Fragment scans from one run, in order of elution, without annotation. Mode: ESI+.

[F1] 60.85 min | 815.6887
productMz = { 184.0040,185.0003,186.1069,717.5787,755.5659,756.5474,797.7616 };
i = { 100,19,4,2,3,5,24 };

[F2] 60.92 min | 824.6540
productMz = { 184.1005,510.5605,558.4587,641.7686,683.6199,726.8215,764.6259,765.6538,781.7605,816.1622 };
i = { 100,2,2,1,15,2,3,26,3,1 };

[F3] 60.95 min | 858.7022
productMz = { 184.0302,320.3685,491.5612,498.3625,548.3754,551.3217,552.4176,572.4493,575.7388,592.6974,677.0026,697.5673,734.8839,796.8607,799.1536,801.8484,828.4523,840.5077 };
i = { 100,13,12,12,11,8,9,7,10,9,17,16,11,10,25,9,23,42 };

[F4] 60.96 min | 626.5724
productMz = { 100.9076,102.0911,250.2495,264.2679,267.2754,278.2874,283.2615,286.2732,389.1091,448.8128,522.6061,573.8453,608.5955 };
i = { 17,18,23,82,26,26,25,28,18,22,16,19,100 };

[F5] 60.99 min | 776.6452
productMz = { 184.0152,185.0143,186.0071 };
i = { 100,31,11 };

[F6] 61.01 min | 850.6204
productMz = { 184.0321,492.4612,564.5518,667.6882,709.7216,752.6494,791.6025,807.6166,832.9386 };
i = { 42,1,2,4,100,2,13,2,2 };

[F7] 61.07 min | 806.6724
productMz = { 264.2507,278.3189,294.0450,387.2961,420.3831,444.4305,448.6520,492.5952,614.7052,623.5817,626.6959,627.4755,628.7316,629.5970,644.7565,747.6759,788.6790 };
i = { 32,11,1,2,5,2,1,4,6,2,100,2,10,2,39,1,2 };

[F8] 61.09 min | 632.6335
productMz = { 252.2411,264.2095,265.2300,282.2169,341.3849,368.4351,602.6825,614.6511,615.6782,632.6386 };
i = { 1,72,2,9,1,6,10,88,2,100 };

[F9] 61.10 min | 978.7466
productMz = { 374.3348,429.0094,590.5786,591.5581,599.7644,634.7688,635.6398,682.7196,705.4917,725.6000,748.5195,794.3740,796.6895,855.8121,919.2010,920.0610,960.9136,962.7168 };
i = { 11,4,4,8,4,12,6,5,5,9,4,5,100,10,6,6,39,6 };

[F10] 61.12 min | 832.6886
productMz = { 184.1245,359.2600,387.2764,420.3362,446.4654,474.4597,492.4750,649.4825,672.8401,679.6218,709.7369,745.6191,772.5083,773.7620,774.6145,789.5891,814.7421,823.7166 };
i = { 37,13,30,10,78,100,12,13,10,12,12,15,8,22,8,8,40,9 };

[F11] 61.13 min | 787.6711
productMz = { 184.1103,185.0996,503.3673,603.7985,641.8461,663.5933,720.4502,758.2450 };
i = { 100,27,13,2,9,32,23,15 };

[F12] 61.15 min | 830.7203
productMz = { 198.1513,565.8524,615.2688,647.6932,650.5609,821.4790 };
i = { 88,65,82,48,100,75 };

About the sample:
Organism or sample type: Homo sapiens
MS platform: LTQ Orbitrap Velos
Run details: extract: MPLEx chloroform/methanol, organic phase (lipids); time: 36 h; method: lipidomics LC-MS/MS, positive mode, C18 column, LTQ Orbitrap Velos; material: cultured lung cells, lipid extract; treatment: mock infection; strain: Calu-3
Project: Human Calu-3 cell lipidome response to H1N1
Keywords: omics, lipidomics, H7N9
